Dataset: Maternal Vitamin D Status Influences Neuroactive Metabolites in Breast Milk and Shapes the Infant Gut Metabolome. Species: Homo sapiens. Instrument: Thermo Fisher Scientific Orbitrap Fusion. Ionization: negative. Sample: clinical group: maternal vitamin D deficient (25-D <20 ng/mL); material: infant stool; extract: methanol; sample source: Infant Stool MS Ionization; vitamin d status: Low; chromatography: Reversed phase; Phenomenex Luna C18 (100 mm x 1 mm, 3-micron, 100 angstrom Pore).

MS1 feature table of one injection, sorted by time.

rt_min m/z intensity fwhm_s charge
26.27 202.071 1.6e4 9 -
26.30 117.929 5.2e4 5 -
26.31 112.986 7.1e4 5 -
26.31 144.992 1.6e4 21 -
26.32 100.934 7.5e4 6 -
26.32 117.019 3.3e4 33 -
26.32 114.934 2.3e4 47 -
26.33 144.923 1.0e5 25 -
26.33 115.921 9.9e4 6 -
26.33 413.200 1.5e4 22 -
26.34 362.983 3.1e4 13 -
26.35 473.248 9.2e4 33 -
26.35 318.990 1.6e4 15 -
26.37 132.923 4.1e4 12 -
26.38 144.067 3.8e4 91 -
26.38 494.227 1.7e4 31 -
26.39 117.929 4.8e4 3 -
26.42 144.923 8.9e4 3 -
26.44 158.082 9.0e4 5 -
26.46 117.929 4.8e4 4 -
26.47 112.986 7.0e4 11 -
26.48 115.921 1.0e5 15 -
26.48 473.238 8.8e4 44 -
26.48 493.224 5.8e4 40 -
26.48 417.286 5.5e4 9 1
26.48 132.923 3.9e4 5 -
26.48 362.956 3.4e4 14 -
26.48 618.484 2.6e4 18 -
26.48 297.243 2.2e4 14 1
26.48 318.969 2.0e4 12 -
26.49 158.082 8.6e4 54 -
26.51 132.923 3.5e4 3 -
26.52 474.241 2.4e4 42 -
26.53 318.990 1.8e4 6 -
26.55 362.983 3.0e4 6 -
26.55 144.923 8.7e4 3 -
26.55 117.929 4.5e4 4 -
26.58 112.986 6.7e4 5 -
26.58 362.956 3.1e4 7 -
26.60 132.923 3.4e4 7 -
26.62 134.895 2.5e4 5 -
26.65 117.929 4.7e4 5 -
26.66 144.923 9.1e4 7 -
26.66 100.934 6.1e4 3 -
26.69 318.969 1.8e4 12 -
26.69 144.992 1.7e4 85 -
26.70 112.986 6.4e4 3 -
26.71 134.895 5.0e4 2 -
26.72 117.929 4.5e4 2 -
26.74 362.983 3.4e4 16 -
26.74 318.991 1.7e4 16 -
26.75 100.934 8.6e4 5 -
26.75 117.929 4.3e4 4 -
26.75 132.923 3.8e4 9 -
26.76 180.989 1.7e4 111 -
26.76 362.956 3.1e4 13 -
26.76 187.098 1.7e4 58 -
26.77 112.986 6.9e4 9 -
26.77 129.056 1.9e4 26 -
26.79 202.071 2.1e4 2 -
26.80 115.921 1.0e5 4 -
26.80 362.980 2.4e4 5 -
26.81 285.243 6.4e4 9 -
26.82 132.923 3.6e4 2 -
26.85 362.957 3.1e4 7 -
26.85 318.969 2.1e4 14 -
26.85 202.071 1.6e4 4 -
26.85 100.934 6.1e4 5 -
26.86 192.929 1.5e4 21 -
26.88 115.921 1.1e5 4 -
26.88 112.986 7.0e4 5 1
26.88 271.228 2.3e4 9 -
26.88 114.934 2.1e4 23 -
26.90 362.983 3.4e4 4 -
26.91 244.985 3.1e4 69 -
26.91 202.071 1.7e4 5 -
26.92 144.923 1.1e5 14 -
26.92 362.956 3.5e4 6 -
26.93 100.934 8.2e4 6 -
26.93 117.929 4.8e4 9 -
26.94 318.969 2.3e4 12 -
26.97 134.895 1.0e5 4 -
26.97 117.929 4.8e4 5 -
26.97 429.213 1.9e4 8 -
26.97 509.362 1.6e4 4 -
26.97 132.923 4.4e4 11 -
26.98 115.921 1.0e5 4 -
26.99 362.956 4.1e4 16 -
27.00 180.840 1.6e4 13 -
27.00 112.986 6.1e4 7 -
27.03 443.301 1.1e5 11 1
27.03 327.127 6.5e4 7 1
27.03 136.892 3.3e4 6 -
27.04 134.895 7.6e4 6 -
27.04 145.051 1.6e4 51 -
27.05 100.934 8.6e4 8 -
27.05 318.969 1.7e4 16 -
27.06 117.929 4.4e4 7 -
27.07 117.019 2.8e4 33 -
27.08 178.843 2.3e4 40 -
27.10 115.921 9.6e4 3 -
27.11 112.986 5.6e4 3 -
27.11 202.072 1.8e4 3 -
27.14 100.934 6.8e4 4 -
27.17 117.929 4.0e4 3 -
27.17 362.983 3.9e4 19 -
27.17 508.356 1.6e4 10 -
27.17 100.934 7.7e4 2 -
27.18 132.923 4.2e4 9 -
27.18 576.956 3.8e4 3 -
27.18 362.956 3.7e4 8 -
27.18 473.282 1.8e4 16 -
27.19 318.968 2.4e4 8 -
27.20 115.921 1.2e5 7 -
27.20 362.980 2.9e4 11 -
27.22 115.921 1.0e5 3 -
27.22 202.071 1.5e4 4 -
27.23 112.986 6.2e4 10 -
27.23 132.923 3.8e4 3 -
27.23 129.056 1.7e4 18 -
27.26 114.934 1.5e4 14 -
27.26 362.956 3.8e4 10 -
27.27 117.929 4.2e4 7 -
27.27 318.969 2.1e4 7 -
27.30 112.986 5.2e4 2 -
27.31 327.233 9.4e4 8 1
27.31 427.158 2.2e4 6 -
27.31 395.220 1.8e4 3 -
27.32 115.921 1.1e5 3 -
27.33 362.983 3.9e4 12 -
27.36 115.921 1.1e5 4 -
27.37 117.929 3.7e4 4 -
27.38 132.923 3.7e4 3 -
27.39 362.959 2.9e4 5 -
27.42 362.983 4.2e4 11 -
27.42 132.923 3.4e4 5 -
27.43 134.895 5.4e4 6 -
27.43 112.986 5.2e4 3 -
27.43 180.840 1.7e4 24 -
27.45 117.929 3.2e4 18 -
27.47 158.082 7.0e4 7 -
27.49 115.921 9.5e4 3 -
27.49 362.958 3.8e4 3 -
27.49 318.990 2.4e4 40 -
27.51 202.072 1.5e4 3 -
27.51 617.482 6.4e4 3 1
27.51 180.840 2.1e4 3 -
27.51 509.362 1.8e4 3 -
27.51 473.283 1.8e4 3 -
27.52 158.082 8.2e4 15 -
27.52 429.195 8.0e4 3 1
27.52 100.933 7.8e4 3 -
27.52 134.895 5.6e4 2 -
27.52 112.986 5.6e4 4 -
27.52 362.956 5.3e4 12 -
27.52 375.293 3.0e4 5 -
27.52 136.892 1.5e4 9 -
27.54 202.072 1.8e4 3 -
27.59 362.982 3.6e4 4 -
27.59 375.293 2.3e4 7 1
27.60 318.969 2.8e4 22 -
27.60 180.840 1.6e4 22 -
27.60 115.921 1.1e5 6 -
27.60 100.934 6.8e4 3 -
27.60 362.956 4.7e4 9 -
27.62 132.923 3.8e4 10 -
27.63 318.990 2.2e4 9 -
27.63 202.072 1.5e4 2 -
27.64 362.982 4.2e4 7 -
27.71 115.921 1.2e5 4 -
27.71 362.956 4.9e4 7 -
27.71 134.895 4.3e4 13 -
27.71 318.968 3.0e4 7 -
27.71 487.237 2.7e4 20 -
27.72 362.984 4.3e4 8 -
27.72 403.158 3.3e4 9 -
27.72 202.071 1.8e4 6 -
27.73 100.934 8.1e4 11 -
27.74 318.970 2.5e4 7 -
27.77 144.923 1.1e5 21 -
27.79 112.986 5.2e4 3 -
27.79 303.233 3.9e4 10 1
27.80 115.921 1.1e5 9 -
27.80 158.082 8.0e4 18 -
27.80 134.895 4.5e4 4 -
27.80 318.991 2.8e4 11 -
27.80 136.892 1.5e4 5 -
27.82 100.934 8.9e4 8 -
27.83 144.923 1.1e5 5 -
27.83 362.955 4.7e4 9 -
27.83 132.923 4.4e4 16 -
27.83 362.983 4.4e4 10 -
27.83 202.071 1.6e4 2 -
27.86 318.990 2.3e4 12 -
27.89 117.929 2.4e4 9 -
27.90 115.921 9.8e4 10 -
27.90 318.970 2.8e4 6 -
27.90 375.275 1.8e4 7 -
27.90 144.923 1.0e5 5 -
27.90 362.956 5.6e4 10 -
